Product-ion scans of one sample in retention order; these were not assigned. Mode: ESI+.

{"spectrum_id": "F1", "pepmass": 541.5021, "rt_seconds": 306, "data": [[129.057, 8], [142.941, 11], [163.149, 8], [207.211, 8], [211.203, 6], [238.056, 7], [256.255, 8], [264.938, 11], [265.181, 10], [305.290, 8], [349.201, 7], [355.252, 9], [359.214, 9], [373.262, 8], [375.207, 9], [463.858, 8], [507.302, 9], [522.301, 7], [523.371, 8], [524.319, 7], [538.381, 7], [541.502, 100]]}

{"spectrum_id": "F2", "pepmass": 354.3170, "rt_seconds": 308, "data": [[75.027, 30], [90.976, 8], [95.019, 18], [97.049, 12], [101.043, 14], [113.079, 17], [118.080, 11], [121.070, 21], [127.095, 13], [131.089, 9], [168.199, 10], [195.094, 8], [213.165, 8], [216.026, 9], [226.992, 10], [295.277, 14], [296.279, 10], [313.296, 37], [331.303, 100], [332.310, 36], [349.316, 22], [354.317, 45]]}

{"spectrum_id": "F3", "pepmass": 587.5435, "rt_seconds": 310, "data": [[235.133, 10], [235.202, 10], [257.895, 11], [285.090, 13], [286.118, 10], [301.120, 9], [318.931, 15], [329.226, 10], [345.225, 11], [385.795, 12], [413.253, 14], [416.253, 9], [417.375, 12], [426.182, 11], [448.073, 12], [501.525, 16], [529.296, 11], [549.348, 11], [551.331, 12], [557.914, 10], [558.314, 10], [587.551, 100]]}

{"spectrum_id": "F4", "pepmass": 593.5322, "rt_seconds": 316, "data": [[79.058, 11], [95.090, 26], [158.970, 13], [161.133, 10], [185.021, 15], [217.190, 12], [241.152, 10], [245.223, 11], [301.066, 10], [313.293, 15], [475.390, 11], [518.332, 10], [534.084, 9], [537.873, 11], [555.319, 10], [575.526, 23], [575.738, 10], [576.526, 27], [577.520, 14], [590.433, 13], [592.008, 12], [593.533, 100]]}

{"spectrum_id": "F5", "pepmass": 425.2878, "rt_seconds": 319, "data": [[95.085, 8], [185.134, 5], [223.171, 5], [271.203, 7], [307.148, 6], [308.278, 4], [346.775, 4], [362.361, 4], [381.327, 5], [388.328, 4], [405.338, 4], [409.197, 6], [425.289, 100]]}

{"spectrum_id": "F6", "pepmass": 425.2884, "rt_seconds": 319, "data": [[130.991, 4], [137.059, 4], [137.133, 5], [164.149, 5], [182.894, 5], [203.189, 5], [205.196, 4], [237.149, 4], [254.184, 5], [285.224, 5], [287.151, 6], [301.044, 7], [301.140, 5], [311.151, 5], [313.270, 4], [363.322, 4], [384.295, 5], [385.304, 5], [405.337, 7], [405.367, 5], [408.839, 4], [425.287, 100]]}

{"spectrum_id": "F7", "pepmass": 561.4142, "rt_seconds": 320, "data": [[95.088, 14], [121.099, 12], [197.188, 12], [198.018, 11], [282.282, 44], [297.113, 11], [310.157, 11], [310.312, 25], [327.332, 19], [336.990, 12], [351.264, 16], [376.324, 12], [471.240, 14], [483.426, 13], [529.285, 13], [543.398, 22], [544.432, 14], [558.243, 12], [558.385, 14], [559.397, 42], [559.526, 20], [561.406, 100]]}

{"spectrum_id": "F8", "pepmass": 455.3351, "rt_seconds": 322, "data": [[114.957, 4], [146.067, 3], [149.135, 3], [153.008, 5], [209.046, 2], [213.144, 3], [281.300, 3], [320.272, 3], [333.241, 4], [338.832, 4], [377.354, 5], [390.934, 4], [395.357, 7], [440.388, 3], [455.334, 100]]}

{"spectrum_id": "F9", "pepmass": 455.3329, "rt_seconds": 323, "data": [[83.088, 26], [199.116, 10], [199.171, 8], [252.242, 7], [266.248, 9], [279.853, 9], [315.155, 7], [323.953, 4], [339.321, 10], [375.728, 9], [391.365, 6], [393.770, 7], [407.237, 8], [420.378, 11], [434.375, 7], [439.374, 14], [453.208, 10], [453.338, 7], [455.336, 100]]}

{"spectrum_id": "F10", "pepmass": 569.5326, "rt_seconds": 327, "data": [[99.036, 4], [282.277, 5], [284.303, 3], [296.285, 5], [301.226, 3], [310.319, 4], [311.313, 4], [313.297, 5], [391.330, 4], [394.218, 4], [525.313, 6], [535.333, 11], [536.331, 4], [552.534, 4], [555.440, 4], [566.224, 4], [566.372, 4], [566.583, 9], [567.316, 8], [567.400, 11], [567.571, 6], [569.532, 100]]}

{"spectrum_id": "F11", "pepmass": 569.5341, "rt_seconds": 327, "data": [[137.130, 4], [147.119, 3], [253.230, 3], [277.175, 4], [282.278, 7], [283.280, 6], [313.299, 4], [315.194, 5], [375.116, 3], [384.301, 3], [401.317, 3], [407.309, 4], [533.313, 5], [535.333, 7], [551.516, 5], [552.416, 4], [552.527, 8], [566.577, 12], [567.354, 7], [567.393, 6], [567.561, 5], [569.533, 100]]}

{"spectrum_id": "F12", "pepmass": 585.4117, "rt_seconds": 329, "data": [[199.122, 10], [263.037, 12], [273.184, 12], [297.107, 11], [299.135, 24], [299.224, 11], [300.147, 17], [323.146, 11], [361.233, 96], [362.236, 23], [455.218, 11], [505.274, 16], [505.386, 11], [526.292, 12], [536.337, 13], [553.424, 12], [565.398, 12], [566.385, 11], [567.462, 10], [583.268, 14], [583.390, 11], [585.405, 100]]}

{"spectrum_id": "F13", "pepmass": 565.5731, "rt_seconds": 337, "data": [[99.084, 6], [170.970, 4], [254.957, 6], [282.281, 23], [283.190, 15], [283.285, 6], [284.195, 7], [286.081, 5], [299.306, 14], [300.310, 6], [309.330, 12], [310.307, 31], [311.311, 18], [327.343, 15], [329.341, 4], [339.250, 65], [340.253, 19], [363.285, 5], [543.105, 4], [563.373, 13], [563.428, 100], [564.043, 4]]}

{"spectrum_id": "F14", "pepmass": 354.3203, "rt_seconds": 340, "data": [[75.029, 11], [77.005, 16], [89.044, 7], [103.067, 12], [109.047, 10], [113.078, 10], [117.072, 7], [119.091, 8], [129.073, 6], [131.092, 12], [147.083, 7], [149.098, 8], [168.130, 9], [183.035, 6], [207.073, 7], [295.282, 23], [301.250, 8], [311.132, 11], [313.292, 62], [314.292, 16], [331.304, 100], [332.303, 47]]}

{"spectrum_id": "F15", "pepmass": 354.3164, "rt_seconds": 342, "data": [[77.007, 10], [86.103, 10], [99.063, 10], [101.044, 21], [113.079, 28], [114.086, 13], [123.067, 10], [141.022, 10], [147.084, 22], [181.201, 16], [207.026, 14], [295.281, 28], [303.272, 10], [313.297, 20], [331.241, 12], [331.303, 100], [332.307, 41], [333.289, 10], [345.185, 10], [349.327, 15], [352.354, 10], [354.313, 50]]}

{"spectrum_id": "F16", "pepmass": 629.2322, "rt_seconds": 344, "data": [[83.022, 16], [157.004, 17], [207.037, 14], [221.191, 13], [223.064, 37], [224.064, 25], [267.006, 36], [283.047, 17], [285.007, 15], [331.095, 44], [332.107, 14], [341.018, 13], [343.112, 18], [355.067, 100], [356.073, 47], [371.103, 66], [372.102, 57], [430.091, 16], [445.119, 15], [446.117, 19], [533.315, 19], [591.398, 22]]}

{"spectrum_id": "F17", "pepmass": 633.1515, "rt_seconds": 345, "data": [[186.126, 3], [192.000, 3], [223.067, 6], [299.068, 2], [332.104, 5], [335.215, 3], [355.071, 4], [355.175, 3], [356.064, 5], [357.065, 8], [358.070, 7], [371.100, 5], [372.117, 7], [373.103, 5], [374.099, 3], [379.187, 3], [419.219, 3], [429.095, 3], [465.399, 4], [544.328, 3], [631.449, 4], [633.154, 100]]}

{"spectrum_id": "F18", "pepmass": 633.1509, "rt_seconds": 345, "data": [[223.063, 5], [225.064, 7], [242.999, 3], [279.343, 4], [331.107, 5], [332.102, 7], [343.777, 3], [344.103, 7], [357.070, 5], [358.081, 3], [371.102, 3], [373.103, 10], [376.099, 3], [378.318, 4], [425.117, 3], [573.437, 3], [587.360, 3], [596.202, 3], [629.241, 3], [630.236, 4], [631.409, 4], [633.147, 100]]}

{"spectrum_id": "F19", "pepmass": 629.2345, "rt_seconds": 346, "data": [[187.157, 4], [266.999, 4], [299.055, 6], [299.131, 4], [309.100, 4], [331.103, 100], [332.107, 22], [333.108, 3], [343.104, 39], [344.100, 11], [345.106, 3], [353.174, 3], [355.070, 5], [356.073, 6], [357.068, 5], [371.090, 5], [373.090, 4], [512.377, 4], [562.039, 4], [614.371, 3], [626.427, 3], [629.234, 51]]}

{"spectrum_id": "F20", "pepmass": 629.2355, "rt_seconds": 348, "data": [[249.153, 3], [275.062, 4], [299.110, 4], [317.281, 3], [330.197, 4], [331.102, 100], [331.153, 4], [332.105, 13], [333.119, 5], [335.150, 4], [338.162, 3], [343.067, 6], [343.102, 31], [344.098, 7], [445.106, 4], [595.436, 4], [629.242, 38]]}

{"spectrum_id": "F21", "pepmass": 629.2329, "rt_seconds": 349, "data": [[119.012, 5], [137.012, 6], [137.061, 4], [170.963, 5], [223.062, 6], [254.070, 4], [285.009, 5], [297.125, 5], [331.101, 100], [332.109, 13], [343.103, 28], [344.108, 6], [371.102, 9], [371.208, 4], [459.279, 4], [527.259, 4], [531.271, 4], [533.460, 6], [577.472, 5], [626.323, 4], [627.437, 4], [629.234, 60]]}

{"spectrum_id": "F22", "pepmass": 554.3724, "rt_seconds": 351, "data": [[82.946, 10], [155.107, 15], [184.051, 10], [221.199, 12], [251.203, 11], [278.264, 11], [279.241, 10], [319.841, 11], [322.963, 11], [418.885, 11], [421.371, 11], [439.388, 11], [497.296, 12], [511.363, 10], [512.284, 10], [515.336, 10], [539.369, 11], [551.455, 11], [551.630, 100], [552.386, 23], [552.642, 24], [554.367, 16]]}

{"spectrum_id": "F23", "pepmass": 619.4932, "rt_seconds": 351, "data": [[269.933, 6], [331.955, 6], [337.236, 12], [339.247, 10], [371.958, 3], [391.978, 4], [393.969, 5], [411.974, 3], [413.971, 5], [415.972, 5], [476.000, 5], [477.987, 8], [540.007, 19], [540.999, 3], [558.015, 5], [617.476, 100], [619.488, 75]]}

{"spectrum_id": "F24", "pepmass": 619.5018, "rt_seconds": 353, "data": [[206.973, 5], [227.922, 12], [227.984, 7], [246.909, 5], [289.942, 9], [329.952, 6], [331.260, 6], [331.950, 12], [337.234, 33], [338.243, 6], [339.253, 22], [340.261, 6], [393.968, 13], [455.988, 18], [475.997, 13], [477.990, 22], [540.009, 52], [541.001, 6], [558.014, 11], [586.447, 6], [616.457, 6], [617.476, 100]]}

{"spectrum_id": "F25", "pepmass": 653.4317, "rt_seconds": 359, "data": [[188.136, 10], [213.053, 10], [271.085, 8], [281.235, 15], [284.087, 9], [340.136, 8], [343.120, 9], [361.790, 9], [371.176, 11], [373.189, 25], [389.186, 19], [391.200, 100], [392.199, 17], [393.195, 40], [394.215, 15], [395.202, 8], [484.986, 8], [488.680, 9], [502.480, 10], [613.460, 10], [650.437, 13], [653.438, 17]]}

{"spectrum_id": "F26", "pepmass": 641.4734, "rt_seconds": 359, "data": [[295.062, 9], [303.835, 7], [307.126, 6], [312.290, 6], [349.024, 7], [361.232, 57], [362.235, 7], [372.096, 7], [400.024, 8], [434.932, 7], [472.022, 6], [502.994, 6], [547.499, 6], [559.331, 9], [591.010, 7], [606.427, 6], [607.395, 10], [611.452, 7], [638.426, 7], [639.348, 7], [639.454, 16], [641.471, 100]]}

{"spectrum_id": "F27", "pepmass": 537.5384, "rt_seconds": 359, "data": [[113.138, 17], [158.960, 10], [196.861, 25], [246.804, 11], [246.889, 13], [261.142, 12], [275.792, 11], [281.292, 13], [282.281, 100], [283.285, 36], [284.294, 10], [299.308, 56], [300.303, 36], [317.204, 11], [342.956, 14], [367.767, 10], [405.060, 11], [406.330, 11], [423.289, 13], [457.385, 10], [535.310, 10], [537.545, 56]]}

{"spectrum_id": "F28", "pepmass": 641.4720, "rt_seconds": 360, "data": [[133.073, 14], [184.077, 8], [190.902, 10], [191.114, 10], [274.853, 15], [280.822, 7], [283.263, 11], [327.347, 7], [337.402, 8], [342.788, 9], [361.188, 7], [361.233, 100], [362.230, 9], [420.074, 8], [429.702, 7], [523.985, 7], [569.671, 11], [626.392, 8], [638.412, 7], [639.407, 15], [639.453, 20], [641.468, 66]]}

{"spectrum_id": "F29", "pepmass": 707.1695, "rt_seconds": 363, "data": [[80.950, 5], [168.059, 3], [225.060, 5], [286.014, 3], [300.057, 4], [314.796, 4], [350.928, 4], [355.069, 7], [356.076, 6], [357.065, 4], [358.922, 6], [371.821, 4], [372.102, 9], [404.995, 4], [431.095, 8], [432.102, 3], [460.878, 3], [636.680, 4], [643.480, 4], [675.042, 3], [705.546, 5], [707.169, 100]]}

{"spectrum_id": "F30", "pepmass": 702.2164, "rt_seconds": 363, "data": [[223.062, 26], [267.003, 15], [281.055, 12], [285.011, 20], [297.083, 21], [299.067, 23], [301.057, 18], [311.886, 13], [355.070, 100], [355.106, 20], [356.069, 21], [357.069, 12], [359.032, 27], [361.029, 16], [371.100, 78], [372.097, 43], [429.088, 16], [431.085, 15], [559.540, 24], [622.581, 15], [637.265, 13], [663.457, 37]]}

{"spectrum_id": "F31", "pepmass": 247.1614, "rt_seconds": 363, "data": [[80.948, 9], [102.093, 3], [115.002, 5], [120.968, 5], [124.087, 100], [133.992, 3], [137.987, 4], [148.086, 7], [149.946, 3], [165.110, 13], [189.117, 6], [219.883, 4], [247.160, 12]]}

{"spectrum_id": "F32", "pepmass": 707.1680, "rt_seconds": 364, "data": [[167.057, 2], [223.064, 2], [297.075, 1], [301.064, 2], [302.313, 1], [342.009, 2], [356.071, 2], [357.068, 3], [357.124, 1], [358.070, 2], [371.101, 1], [372.104, 4], [373.098, 4], [374.096, 2], [430.106, 2], [431.096, 1], [447.118, 3], [448.115, 2], [579.839, 1], [644.024, 1], [705.561, 2], [707.169, 100]]}

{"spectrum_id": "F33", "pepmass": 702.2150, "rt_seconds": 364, "data": [[223.064, 36], [224.066, 15], [267.003, 15], [281.050, 25], [285.010, 15], [297.082, 23], [298.087, 12], [299.058, 37], [341.023, 10], [355.067, 100], [356.074, 23], [359.030, 38], [371.101, 54], [372.101, 35], [373.098, 16], [429.088, 70], [430.089, 29], [445.119, 36], [446.124, 24], [447.125, 17], [559.518, 14], [663.444, 21]]}

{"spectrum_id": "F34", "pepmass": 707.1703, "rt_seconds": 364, "data": [[190.901, 2], [225.061, 3], [299.057, 3], [355.075, 2], [356.077, 6], [357.065, 2], [358.075, 1], [361.029, 2], [369.364, 1], [371.100, 6], [372.110, 1], [373.103, 2], [391.082, 1], [429.098, 2], [430.097, 2], [431.094, 2], [445.116, 1], [447.127, 4], [502.045, 2], [503.101, 1], [705.398, 2], [707.171, 100]]}

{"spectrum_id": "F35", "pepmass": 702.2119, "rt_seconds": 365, "data": [[147.066, 23], [212.154, 23], [223.061, 28], [224.067, 17], [225.048, 17], [281.052, 22], [285.012, 19], [297.084, 29], [298.086, 16], [299.062, 33], [355.070, 100], [356.073, 38], [357.069, 15], [359.023, 33], [371.101, 52], [373.109, 26], [429.088, 83], [430.088, 26], [445.127, 47], [446.115, 21], [559.526, 18], [664.456, 22]]}

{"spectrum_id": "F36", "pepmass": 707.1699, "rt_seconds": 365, "data": [[153.093, 7], [187.997, 7], [190.895, 5], [218.991, 6], [254.828, 7], [280.905, 7], [281.055, 7], [284.911, 6], [355.048, 8], [357.065, 14], [369.891, 6], [373.100, 9], [375.109, 6], [392.800, 6], [446.123, 6], [503.536, 6], [528.996, 7], [559.515, 6], [579.525, 6], [667.453, 6], [704.528, 6], [707.171, 100]]}

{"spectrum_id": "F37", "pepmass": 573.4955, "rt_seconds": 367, "data": [[98.920, 7], [173.154, 6], [218.052, 7], [223.963, 7], [253.078, 9], [279.232, 13], [280.072, 6], [289.118, 8], [292.136, 8], [320.243, 6], [345.199, 7], [407.905, 6], [416.720, 8], [457.355, 6], [531.315, 6], [535.124, 6], [556.503, 7], [558.447, 7], [571.138, 10], [571.426, 6], [571.480, 6], [573.493, 100]]}

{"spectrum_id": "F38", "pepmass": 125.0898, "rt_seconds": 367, "data": [[82.987, 24], [83.063, 90], [115.966, 19], [125.091, 100]]}

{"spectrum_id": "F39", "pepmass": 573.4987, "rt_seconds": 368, "data": [[117.087, 7], [151.038, 9], [236.086, 9], [274.101, 7], [275.213, 8], [285.953, 9], [293.206, 7], [311.866, 11], [351.253, 9], [357.150, 10], [381.297, 7], [404.351, 10], [441.334, 7], [500.976, 9], [511.694, 8], [542.444, 9], [559.470, 16], [570.416, 7], [570.566, 9], [571.396, 19], [571.442, 15], [573.495, 100]]}

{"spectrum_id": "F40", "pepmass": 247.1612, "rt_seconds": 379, "data": [[124.087, 100], [125.090, 5], [148.090, 10], [165.111, 4], [165.962, 5], [189.112, 3], [245.065, 5]]}

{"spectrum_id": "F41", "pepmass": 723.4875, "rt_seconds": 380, "data": [[383.143, 3], [439.199, 4], [495.265, 6], [551.329, 8], [607.389, 7], [663.456, 11], [664.462, 9], [685.435, 100], [686.445, 35], [687.450, 4]]}

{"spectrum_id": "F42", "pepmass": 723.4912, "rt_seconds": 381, "data": [[495.275, 4], [551.332, 5], [607.390, 9], [608.400, 4], [663.460, 19], [664.461, 10], [685.438, 100], [686.440, 35], [687.445, 9]]}

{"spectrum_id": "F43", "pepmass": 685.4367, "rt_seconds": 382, "data": [[643.963, 1], [685.437, 100]]}

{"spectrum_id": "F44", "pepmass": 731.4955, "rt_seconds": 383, "data": [[99.081, 7], [140.072, 10], [191.072, 8], [230.985, 10], [242.844, 8], [270.068, 11], [275.130, 7], [296.864, 7], [313.898, 9], [336.064, 8], [356.150, 6], [373.268, 8], [451.722, 7], [493.852, 7], [605.283, 8], [650.289, 9], [669.550, 8], [685.452, 7], [686.438, 82], [687.450, 100], [688.454, 33], [692.936, 8]]}

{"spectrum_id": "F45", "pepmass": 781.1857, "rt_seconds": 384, "data": [[117.067, 6], [118.128, 8], [123.084, 8], [124.088, 16], [216.932, 8], [224.072, 7], [239.098, 7], [283.041, 6], [299.080, 8], [341.992, 7], [372.101, 9], [408.062, 7], [426.897, 7], [430.082, 12], [445.122, 14], [495.271, 6], [589.293, 7], [663.459, 8], [674.588, 6], [677.402, 6], [739.009, 7], [781.191, 100]]}

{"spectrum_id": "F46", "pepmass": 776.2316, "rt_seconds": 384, "data": [[117.061, 17], [149.046, 20], [167.053, 25], [223.064, 17], [267.000, 14], [281.052, 25], [297.074, 30], [298.091, 21], [299.064, 47], [300.064, 37], [355.068, 29], [356.081, 15], [357.064, 40], [359.022, 15], [371.104, 100], [372.104, 17], [373.092, 33], [429.083, 26], [429.116, 19], [430.098, 45], [445.119, 51], [446.128, 26]]}

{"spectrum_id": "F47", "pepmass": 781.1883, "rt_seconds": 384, "data": [[124.085, 6], [207.028, 4], [223.066, 6], [282.053, 5], [299.061, 8], [343.006, 3], [355.067, 9], [356.069, 6], [357.063, 6], [358.071, 3], [361.027, 4], [371.106, 16], [372.104, 10], [373.085, 5], [374.099, 7], [430.091, 4], [446.113, 4], [447.125, 5], [463.343, 3], [507.082, 4], [663.442, 4], [781.189, 100]]}

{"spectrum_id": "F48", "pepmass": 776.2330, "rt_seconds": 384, "data": [[223.064, 54], [266.996, 34], [281.050, 31], [297.082, 42], [298.081, 23], [299.066, 32], [301.053, 18], [341.019, 26], [343.019, 24], [355.068, 98], [356.070, 41], [357.057, 21], [371.101, 100], [372.102, 59], [373.095, 41], [429.091, 21], [430.089, 27], [445.123, 48], [446.119, 21], [503.107, 14], [504.116, 21], [519.131, 21]]}

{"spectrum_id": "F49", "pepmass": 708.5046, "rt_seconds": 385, "data": [[80.949, 21], [123.039, 13], [248.137, 11], [254.832, 10], [292.955, 10], [317.204, 11], [353.929, 13], [371.859, 10], [409.215, 10], [519.358, 12], [551.333, 42], [552.344, 11], [580.975, 16], [607.391, 30], [608.404, 14], [608.448, 11], [663.461, 100], [664.457, 13], [665.463, 16], [688.488, 15], [706.543, 13], [708.508, 23]]}

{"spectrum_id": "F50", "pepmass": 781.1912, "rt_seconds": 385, "data": [[225.042, 3], [225.067, 2], [285.004, 3], [298.076, 2], [299.065, 4], [300.067, 4], [355.068, 5], [356.062, 3], [357.070, 6], [360.025, 2], [371.101, 13], [372.099, 9], [373.096, 8], [374.100, 6], [429.108, 3], [431.088, 2], [445.121, 3], [446.133, 4], [449.114, 2], [503.113, 3], [506.089, 2], [781.191, 100]]}

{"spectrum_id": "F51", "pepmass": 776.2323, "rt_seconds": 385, "data": [[116.108, 10], [167.052, 19], [223.065, 32], [224.062, 25], [281.044, 12], [297.082, 14], [299.062, 71], [300.058, 15], [355.070, 100], [356.076, 34], [357.071, 23], [371.102, 82], [372.104, 32], [373.083, 15], [373.111, 10], [374.091, 11], [429.088, 45], [430.087, 18], [445.121, 49], [446.126, 18], [503.108, 19], [504.114, 13]]}

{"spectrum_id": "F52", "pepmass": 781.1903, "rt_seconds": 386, "data": [[116.110, 4], [123.091, 4], [124.090, 10], [223.069, 4], [281.052, 7], [297.102, 4], [355.065, 4], [356.066, 4], [357.072, 4], [361.024, 6], [371.098, 12], [372.113, 5], [373.098, 17], [429.092, 5], [446.119, 6], [447.119, 7], [504.104, 6], [506.107, 5], [559.520, 4], [569.825, 4], [779.573, 4], [781.190, 100]]}

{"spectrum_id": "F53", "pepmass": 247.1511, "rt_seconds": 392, "data": [[80.950, 30], [84.067, 6], [106.095, 9], [124.088, 100], [125.088, 16], [148.089, 15], [165.119, 8], [175.091, 7], [181.979, 5], [189.010, 7], [189.111, 11], [190.113, 6], [213.999, 9], [222.878, 10], [240.878, 5]]}

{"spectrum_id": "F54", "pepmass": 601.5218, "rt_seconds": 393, "data": [[80.948, 42], [123.040, 31], [147.086, 27], [158.971, 32], [175.007, 26], [230.107, 34], [271.882, 35], [274.836, 33], [321.247, 44], [326.789, 32], [330.952, 38], [412.386, 29], [436.993, 28], [438.780, 29], [447.354, 36], [485.405, 50], [514.728, 26], [536.669, 29], [544.827, 30], [561.112, 30], [599.062, 30], [599.470, 100]]}

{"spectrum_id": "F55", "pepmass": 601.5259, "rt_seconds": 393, "data": [[151.184, 7], [164.985, 6], [177.130, 10], [182.177, 9], [190.906, 6], [196.979, 8], [204.986, 8], [214.986, 7], [266.846, 6], [323.130, 7], [344.753, 9], [369.173, 8], [371.830, 7], [432.159, 8], [443.206, 7], [451.379, 8], [489.390, 7], [543.329, 7], [555.397, 9], [557.501, 6], [599.454, 11], [601.524, 100]]}

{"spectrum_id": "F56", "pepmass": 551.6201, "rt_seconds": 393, "data": [[80.948, 100], [107.970, 66], [136.049, 59], [145.843, 75], [214.968, 86], [245.245, 61], [254.818, 61], [255.227, 89], [268.811, 52], [278.218, 61], [287.976, 62], [297.301, 54], [298.342, 96], [300.349, 55], [330.937, 61], [336.187, 64], [345.249, 55], [378.175, 59], [439.108, 61], [493.470, 59], [509.408, 59], [533.492, 55]]}

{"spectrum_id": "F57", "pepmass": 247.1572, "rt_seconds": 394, "data": [[80.949, 15], [107.966, 6], [124.038, 8], [124.087, 100], [125.094, 24], [125.980, 6], [145.966, 7], [148.085, 16], [182.968, 11]]}

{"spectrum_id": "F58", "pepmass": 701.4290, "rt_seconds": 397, "data": [[178.058, 9], [208.890, 9], [271.110, 10], [324.219, 14], [341.020, 9], [343.996, 13], [349.137, 9], [354.270, 11], [383.318, 8], [392.714, 9], [396.359, 8], [402.732, 9], [424.724, 11], [437.822, 9], [481.878, 9], [486.918, 10], [567.385, 9], [643.433, 10], [669.469, 9], [681.041, 11], [697.791, 10], [701.429, 100]]}

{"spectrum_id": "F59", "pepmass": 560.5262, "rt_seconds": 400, "data": [[80.951, 25], [179.071, 16], [235.881, 16], [242.840, 23], [269.876, 16], [282.819, 19], [303.121, 23], [306.212, 16], [324.142, 21], [329.197, 19], [330.849, 25], [334.841, 23], [339.127, 16], [342.775, 20], [355.135, 20], [358.755, 19], [434.836, 27], [502.955, 17], [505.027, 27], [529.171, 22], [533.218, 20], [560.523, 100]]}

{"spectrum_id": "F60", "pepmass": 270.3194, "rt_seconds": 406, "data": [[86.097, 82], [168.059, 77], [187.224, 45], [191.110, 68], [233.084, 100], [237.151, 80]]}

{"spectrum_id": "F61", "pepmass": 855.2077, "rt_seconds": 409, "data": [[223.063, 7], [267.002, 4], [281.052, 4], [297.089, 7], [299.062, 7], [300.057, 5], [355.066, 21], [356.072, 10], [357.064, 8], [358.070, 6], [371.107, 12], [372.100, 12], [373.095, 11], [429.083, 5], [445.120, 14], [446.124, 4], [447.124, 6], [448.116, 3], [521.233, 4], [817.210, 4], [853.188, 3], [855.210, 100]]}

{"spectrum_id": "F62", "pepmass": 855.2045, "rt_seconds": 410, "data": [[225.056, 4], [267.004, 4], [267.998, 5], [281.054, 11], [283.047, 4], [297.079, 9], [299.065, 9], [355.076, 14], [356.069, 13], [357.077, 6], [360.033, 4], [371.103, 13], [372.101, 11], [373.105, 7], [381.298, 4], [430.094, 4], [431.077, 6], [446.118, 9], [523.197, 4], [851.555, 4], [852.248, 5], [855.212, 100]]}

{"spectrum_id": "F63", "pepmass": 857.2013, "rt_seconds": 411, "data": [[215.133, 6], [223.063, 6], [265.140, 10], [290.128, 7], [300.069, 7], [358.061, 8], [363.019, 7], [373.116, 10], [410.841, 7], [421.859, 9], [433.094, 6], [447.120, 8], [448.113, 6], [493.049, 7], [497.970, 10], [590.994, 8], [603.944, 8], [631.533, 9], [633.405, 11], [639.959, 8], [855.209, 100], [857.192, 82]]}

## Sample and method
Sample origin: Homo sapiens
Mass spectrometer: maXis
Data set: DrugMetabolism
